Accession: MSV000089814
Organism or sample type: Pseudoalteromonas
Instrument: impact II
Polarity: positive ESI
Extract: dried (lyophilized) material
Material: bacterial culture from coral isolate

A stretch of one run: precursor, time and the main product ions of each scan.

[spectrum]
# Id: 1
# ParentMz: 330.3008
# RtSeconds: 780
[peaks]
330.2997 100
242.2843 11
299.2037 4

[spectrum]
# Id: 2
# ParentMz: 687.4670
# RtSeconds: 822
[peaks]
355.2279 100
356.2316 17
549.4889 11
357.2291 5
550.4896 3

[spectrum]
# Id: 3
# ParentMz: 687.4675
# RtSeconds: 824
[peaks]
355.2281 100
549.4871 26
356.2311 21
550.4897 10
685.4387 7
357.2245 7
95.0861 6
81.0692 5
121.1015 4
97.1012 3
109.1014 3

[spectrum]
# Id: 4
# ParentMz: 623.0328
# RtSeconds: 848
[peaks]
623.0318 100
540.0062 81
393.9710 47
477.9890 46
475.9933 38
558.0179 32
455.9879 29
413.9766 29
415.9735 25
331.9545 25
351.9620 20
125.9914 17
289.9431 15
287.9484 14

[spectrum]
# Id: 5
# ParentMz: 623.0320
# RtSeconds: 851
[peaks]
623.0305 100
540.0052 72
477.9903 44
475.9919 37
393.9691 37
558.0148 30
455.9867 27
331.9537 25
415.9731 24
413.9763 23
351.9601 19
289.9441 18
269.9373 14
329.9574 14

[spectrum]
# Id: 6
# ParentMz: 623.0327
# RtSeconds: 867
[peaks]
623.0311 100
540.0054 83
393.9710 45
477.9897 42
475.9937 35
331.9536 32
413.9780 30
558.0185 28
455.9883 25
415.9724 22
289.9432 21
351.9595 19
269.9377 14
125.9918 13

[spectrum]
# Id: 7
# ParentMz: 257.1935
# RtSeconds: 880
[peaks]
257.1937 100
95.0855 15
229.1985 15
81.0697 13
109.1013 12
83.0856 11
71.0856 8
85.1014 8
69.0695 6
67.0544 5
97.1018 5
121.1021 5
79.0543 5
135.1168 4

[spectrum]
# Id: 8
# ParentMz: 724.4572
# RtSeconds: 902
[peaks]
273.1888 100
724.4583 34
274.1923 16
583.4385 13
245.1939 6
275.1860 5
584.4421 4
97.1009 3
83.0856 3
109.1015 3
95.0857 3

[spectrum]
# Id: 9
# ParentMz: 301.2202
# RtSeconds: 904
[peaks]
301.2194 100
283.2097 19
95.0851 11
81.0704 8
135.1163 6
109.1003 5

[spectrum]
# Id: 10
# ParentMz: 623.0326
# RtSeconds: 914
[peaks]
623.0309 100
540.0065 80
477.9885 44
393.9710 38
475.9952 29
331.9538 28
558.0158 27
455.9871 26
413.9761 24
351.9596 19
289.9441 17
415.9720 17
290.9278 13
269.9370 12

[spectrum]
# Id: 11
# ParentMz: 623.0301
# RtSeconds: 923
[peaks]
623.0332 100
540.0085 79
393.9731 43
477.9903 41
475.9946 30
413.9771 29
455.9883 29
331.9544 24
558.0169 23
415.9728 19
351.9603 18
290.9281 15
289.9445 14
541.0105 12

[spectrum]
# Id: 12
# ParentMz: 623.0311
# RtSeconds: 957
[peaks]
623.0308 100
540.0056 85
477.9906 52
393.9693 42
455.9865 31
331.9541 30
475.9932 30
413.9764 28
558.0167 28
415.9706 23
289.9431 18
351.9600 17
125.9914 16
269.9359 13

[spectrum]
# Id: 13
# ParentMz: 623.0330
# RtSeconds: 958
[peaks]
623.0319 100
540.0064 73
477.9900 46
393.9717 41
475.9939 32
331.9552 28
558.0179 27
455.9888 27
413.9774 24
351.9611 18
415.9724 17
289.9438 15
269.9376 12
329.9579 12

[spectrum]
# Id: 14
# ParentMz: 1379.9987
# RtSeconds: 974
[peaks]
549.4866 100
1380.0006 46
550.4903 36
690.5018 11
551.4959 7
575.5023 5
523.4723 4
691.5070 4

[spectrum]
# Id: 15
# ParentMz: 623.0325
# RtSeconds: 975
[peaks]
623.0317 100
540.0052 77
393.9710 46
477.9883 39
475.9917 34
558.0150 32
413.9763 28
455.9868 27
415.9724 25
331.9549 23
289.9431 21
351.9601 18
290.9286 12
269.9378 11

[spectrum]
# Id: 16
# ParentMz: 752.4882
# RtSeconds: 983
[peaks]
301.2197 100
752.4885 41
287.2043 17
302.2236 16
611.4697 11
273.1893 8
273.2248 6
612.4730 5
303.2190 4
97.1012 4
294.2792 4
83.0852 3
95.0850 3

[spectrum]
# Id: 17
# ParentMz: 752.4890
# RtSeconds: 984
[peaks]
301.2195 100
752.4877 45
302.2232 18
287.2048 17
611.4695 13
273.1880 7
273.2245 6
303.2181 5
294.2794 5
612.4741 4
97.1008 4

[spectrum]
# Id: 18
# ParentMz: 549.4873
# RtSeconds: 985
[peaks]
549.4863 100
95.0854 21
81.0696 16
109.1015 10
97.1011 9
120.0815 8
85.1015 7
83.0852 7
123.1172 6
69.0694 6
121.1008 6
93.0695 6
135.1165 5

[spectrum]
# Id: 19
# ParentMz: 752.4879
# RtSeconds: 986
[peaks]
301.2202 100
752.4890 44
302.2239 19
287.2043 17
611.4724 12
273.1886 6
273.2261 5
612.4739 5
303.2175 4
294.2788 4
83.0851 4
332.2602 3
95.0856 3

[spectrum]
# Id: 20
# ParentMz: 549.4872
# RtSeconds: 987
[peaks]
549.4872 100
95.0853 14
81.0693 10
97.1011 8
109.1008 8
83.0858 6
135.1165 6
85.1008 6
120.0808 5

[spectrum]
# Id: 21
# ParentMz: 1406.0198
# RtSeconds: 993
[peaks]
549.4872 100
575.5026 85
1406.0201 79
576.5059 33
550.4916 32
716.5217 10
690.5060 9
577.5065 6
311.2560 5
280.2645 4

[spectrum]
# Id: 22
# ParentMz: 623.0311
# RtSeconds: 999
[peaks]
623.0312 100
540.0057 68
477.9901 41
393.9709 40
475.9931 28
455.9873 28
413.9775 28
558.0175 27
331.9534 24
415.9727 21
289.9437 19
351.9599 16
290.9272 12
541.0099 12

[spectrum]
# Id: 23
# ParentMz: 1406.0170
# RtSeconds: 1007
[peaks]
549.4883 100
1406.0190 95
575.5037 93
550.4914 35
576.5095 31
716.5222 12
690.5075 11
577.5151 7
280.2629 6
551.4944 5

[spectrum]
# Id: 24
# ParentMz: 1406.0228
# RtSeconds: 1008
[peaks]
549.4878 100
575.5038 100
1406.0203 92
576.5068 39
550.4907 38
716.5236 14
690.5062 9
280.2634 6
577.5103 6
691.5116 5

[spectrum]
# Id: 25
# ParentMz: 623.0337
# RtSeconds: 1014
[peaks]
623.0307 100
540.0058 88
477.9894 50
393.9704 47
475.9942 36
558.0167 31
455.9874 31
331.9532 28
413.9771 28
289.9422 23
415.9727 22
351.9588 18
541.0081 12
291.9384 12

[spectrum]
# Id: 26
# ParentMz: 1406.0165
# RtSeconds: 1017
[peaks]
549.4878 100
575.5031 96
1406.0171 90
576.5067 35
550.4910 31
716.5216 11
690.5056 11
577.5090 7
551.4950 5
280.2635 5
691.5075 5
717.5205 4
713.4934 3

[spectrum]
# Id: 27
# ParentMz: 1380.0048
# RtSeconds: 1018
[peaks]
549.4872 100
1380.0028 50
550.4911 33
690.5059 11
551.4950 6
575.5026 5
523.4717 4
691.5084 4
280.2633 3

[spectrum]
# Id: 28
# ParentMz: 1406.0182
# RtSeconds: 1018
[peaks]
1406.0204 100
549.4881 96
575.5031 93
576.5068 35
550.4920 32
716.5205 10
690.5048 9
577.5117 8
551.4960 6
280.2637 5
311.2591 4
712.4905 3

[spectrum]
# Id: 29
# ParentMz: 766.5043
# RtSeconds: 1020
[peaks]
301.2196 100
766.5026 35
302.2238 16
625.4867 9
273.2242 5
303.2185 4
97.1009 3
626.4853 3

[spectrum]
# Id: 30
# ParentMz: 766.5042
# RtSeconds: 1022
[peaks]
301.2198 100
766.5034 36
302.2235 19
625.4847 9
273.2248 5
303.2207 5
626.4879 3

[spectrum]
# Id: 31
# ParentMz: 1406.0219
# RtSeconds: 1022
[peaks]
549.4876 100
575.5034 94
1406.0198 92
576.5060 34
550.4908 33
690.5052 11
716.5208 11
551.4937 7
280.2635 7
577.5096 6
311.2585 4

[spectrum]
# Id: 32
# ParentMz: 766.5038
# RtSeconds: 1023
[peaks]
301.2197 100
766.5024 35
302.2229 18
625.4852 9
273.2254 6
303.2178 4
626.4896 4
97.1013 3

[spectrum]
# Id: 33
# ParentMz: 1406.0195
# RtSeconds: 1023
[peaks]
549.4877 100
1406.0189 95
575.5035 89
576.5072 37
550.4918 33
716.5194 11
690.5049 11
551.4924 7
717.5287 6
577.5090 5
280.2628 5
311.2575 4

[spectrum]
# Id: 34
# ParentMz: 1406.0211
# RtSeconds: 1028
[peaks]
575.5037 100
549.4877 100
1406.0195 92
576.5071 34
550.4907 33
690.5059 12
716.5208 12
551.4949 7
577.5102 7
280.2650 5
717.5245 4
164.0089 3

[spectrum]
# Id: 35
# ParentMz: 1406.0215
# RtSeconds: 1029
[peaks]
575.5027 100
549.4866 99
1406.0190 90
576.5054 35
550.4911 32
716.5182 10
690.5078 8
551.4957 7
280.2658 7
712.4908 6
577.5079 5
717.5196 4
691.5063 4

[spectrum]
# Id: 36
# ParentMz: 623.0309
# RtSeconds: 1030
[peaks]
623.0314 100
540.0053 81
477.9893 48
393.9698 42
558.0159 32
475.9918 31
413.9777 28
331.9531 27
455.9858 27
415.9732 20
289.9425 19
351.9579 19
269.9359 16
290.9276 13

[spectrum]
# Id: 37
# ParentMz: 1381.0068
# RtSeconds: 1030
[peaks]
549.4872 100
550.4911 36
1381.0052 35
690.5067 9
551.4935 7
575.5045 5
523.4728 5
691.5115 4
280.2626 3

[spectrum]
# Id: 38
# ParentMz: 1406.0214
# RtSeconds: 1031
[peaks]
575.5029 100
549.4877 93
1406.0179 87
550.4918 34
576.5070 32
716.5213 12
690.5074 8
551.4940 7
577.5117 7
280.2636 6
691.5099 5
717.5232 4
712.4874 4

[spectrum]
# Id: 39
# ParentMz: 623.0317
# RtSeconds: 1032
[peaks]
623.0331 100
540.0067 82
393.9716 40
477.9906 39
475.9922 34
455.9883 30
558.0179 29
413.9767 29
331.9541 27
351.9603 24
415.9729 21
289.9433 19
269.9380 15
291.9398 12

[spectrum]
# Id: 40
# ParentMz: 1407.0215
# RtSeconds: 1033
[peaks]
575.5029 100
549.4883 98
1407.0221 77
550.4912 40
576.5071 37
716.5203 13
690.5073 10
577.5118 7
551.4963 7
280.2636 6
717.5215 5
691.5106 5

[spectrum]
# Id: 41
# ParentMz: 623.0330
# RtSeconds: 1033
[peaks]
623.0316 100
540.0060 82
393.9712 44
477.9893 40
455.9883 30
558.0204 29
331.9545 28
475.9937 27
413.9785 26
415.9724 22
289.9435 21
351.9604 20
269.9376 16
290.9280 13

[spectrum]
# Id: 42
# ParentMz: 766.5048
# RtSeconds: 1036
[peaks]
301.2193 100
766.5017 37
302.2224 14
625.4861 7
273.2238 4
303.2184 4
97.1009 3

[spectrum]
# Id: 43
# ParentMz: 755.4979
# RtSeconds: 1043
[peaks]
220.1701 100
221.1541 63
755.4968 33
322.2382 11
222.1568 7
614.4747 7
615.4706 7
304.2273 7
276.1960 6
207.0544 5

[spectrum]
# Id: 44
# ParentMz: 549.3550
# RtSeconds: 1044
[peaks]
549.3545 100
219.0626 4
95.0858 3
83.0852 3
109.1012 2
204.0387 2
97.1023 2
85.1017 2
81.0699 2

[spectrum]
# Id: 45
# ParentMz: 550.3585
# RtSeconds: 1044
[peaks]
550.3580 100
95.0852 8
219.0630 8
81.0699 7
83.0854 7
109.1006 6
85.1016 4
97.1013 4
123.1158 4

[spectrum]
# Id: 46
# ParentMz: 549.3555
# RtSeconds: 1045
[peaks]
549.3539 100
95.0854 4
219.0622 3
204.0396 3
81.0696 3
97.1007 2
109.1007 2
83.0851 2
93.0700 2
121.1006 1

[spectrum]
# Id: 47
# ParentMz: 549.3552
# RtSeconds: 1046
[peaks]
549.3542 100
95.0853 3
204.0395 2
83.0853 2
81.0699 2
109.1010 2
219.0642 2
121.1003 1
97.1008 1
205.0463 1
85.1009 1
69.0696 1
71.0851 1
162.1016 1

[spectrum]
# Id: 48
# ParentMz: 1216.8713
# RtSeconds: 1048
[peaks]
549.4875 100
690.5060 82
550.4907 33
691.5095 31
551.4955 6
692.5123 6

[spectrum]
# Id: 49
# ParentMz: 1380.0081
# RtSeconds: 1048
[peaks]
549.4874 100
1380.0045 44
550.4914 34
690.5060 9
551.4941 5
523.4720 5
575.5031 4

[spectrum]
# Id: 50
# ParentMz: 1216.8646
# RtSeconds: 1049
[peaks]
549.4877 100
690.5066 87
550.4915 37
691.5099 31
692.5128 8
551.4937 6
280.2635 4

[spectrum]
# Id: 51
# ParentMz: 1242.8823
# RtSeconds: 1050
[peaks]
716.5212 100
575.5034 94
717.5245 33
576.5076 33
718.5319 10
577.5116 6
237.2222 3

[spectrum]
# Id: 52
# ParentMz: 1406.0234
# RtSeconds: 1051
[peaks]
549.4879 100
575.5034 92
1406.0214 82
576.5071 35
550.4911 35
716.5215 12
690.5062 9
280.2630 7
577.5089 6
551.4947 5
691.5058 5
717.5241 4

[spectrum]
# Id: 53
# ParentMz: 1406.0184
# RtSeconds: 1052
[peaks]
575.5018 100
549.4873 94
1406.0172 88
550.4902 32
576.5052 31
716.5189 11
690.5043 8
577.5082 7
280.2646 6
551.4924 6
717.5244 5
311.2594 4
691.5101 4

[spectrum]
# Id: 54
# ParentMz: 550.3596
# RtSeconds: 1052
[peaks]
550.3577 100
95.0850 36
83.0858 26
109.1005 25
81.0691 23
97.1008 19
85.1006 17
123.1174 16

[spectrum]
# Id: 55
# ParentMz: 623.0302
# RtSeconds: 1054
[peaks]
623.0306 100
540.0062 79
477.9884 44
393.9714 44
455.9862 33
475.9947 30
558.0148 29
331.9541 26
413.9773 24
351.9599 22
415.9712 18
269.9383 17
289.9434 15
290.9286 11

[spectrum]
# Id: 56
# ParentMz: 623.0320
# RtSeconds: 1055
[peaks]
623.0303 100
540.0058 78
477.9890 39
393.9695 35
475.9944 32
558.0168 29
413.9766 24
455.9861 23
331.9543 22
415.9711 18
351.9605 17
269.9385 14
289.9430 14
287.9474 10

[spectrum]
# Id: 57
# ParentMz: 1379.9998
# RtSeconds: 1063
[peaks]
549.4879 100
1380.0035 47
550.4914 33
690.5060 9
551.4949 6
523.4718 5
575.5039 4

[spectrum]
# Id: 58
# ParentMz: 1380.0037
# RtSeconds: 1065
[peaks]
549.4877 100
1380.0020 44
550.4914 36
690.5043 8
551.4951 6
691.5082 4
523.4726 4
575.5027 4

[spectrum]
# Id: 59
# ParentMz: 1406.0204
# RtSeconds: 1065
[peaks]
575.5035 100
549.4882 100
1406.0200 93
576.5071 36
550.4910 33
716.5220 10
690.5061 10
577.5108 7
551.4931 7
717.5250 6
280.2638 5
311.2592 4

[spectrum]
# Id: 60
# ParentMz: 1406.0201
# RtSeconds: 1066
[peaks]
575.5026 100
1406.0167 96
549.4872 91
550.4909 32
576.5052 31
716.5221 10
690.5066 9
551.4940 8
280.2620 7
577.5085 6
717.5221 4
691.5075 3
